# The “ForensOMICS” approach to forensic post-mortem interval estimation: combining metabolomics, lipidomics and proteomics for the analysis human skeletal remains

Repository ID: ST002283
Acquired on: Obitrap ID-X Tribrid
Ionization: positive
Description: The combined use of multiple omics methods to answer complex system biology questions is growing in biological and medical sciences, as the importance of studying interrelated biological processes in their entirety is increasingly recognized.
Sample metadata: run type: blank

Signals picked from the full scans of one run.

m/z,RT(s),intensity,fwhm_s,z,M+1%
708.292,473,1.7e5,2,-,-
752.557,473,5.0e5,6,-,-
607.390,473,4.2e5,5,-,-
709.455,473,2.5e5,4,-,-
762.555,473,2.3e5,8,-,-
443.335,474,4.2e5,3,-,-
470.852,474,3.3e5,5,-,-
924.640,474,3.1e5,2,-,-
764.537,474,2.8e5,4,-,-
759.522,474,2.6e5,5,-,-
694.494,474,2.3e5,1,-,-
708.274,474,2.2e5,4,-,-
399.309,474,1.8e5,1,-,-
514.422,474,1.7e5,2,-,-
848.504,474,4.8e5,7,-,-
753.423,474,3.4e5,4,1,50
866.599,474,2.8e5,6,-,-
695.149,474,2.2e5,3,-,-
648.430,474,2.1e5,4,-,-
801.062,474,1.7e5,3,-,-
779.586,474,2.3e5,4,-,-
752.520,474,1.8e5,2,-,-
550.921,474,1.7e5,4,-,-
378.331,474,1.7e5,16,-,-
753.559,474,1.7e5,4,-,-
684.493,474,2.7e5,4,-,-
641.778,474,2.6e5,3,-,-
1141.820,474,2.0e5,3,-,-
463.343,474,1.8e5,1,-,-
745.586,474,1.8e5,2,-,-
709.588,475,2.9e5,3,-,-
881.116,475,2.6e5,3,-,-
912.235,475,3.4e5,5,-,-
429.319,476,4.1e5,1,-,-
480.426,476,3.3e5,2,-,-
569.070,476,2.4e5,5,-,-
792.599,476,1.9e5,8,-,-
550.921,476,1.9e5,2,-,-
525.043,476,2.0e5,6,-,-
513.843,476,3.4e5,4,-,-
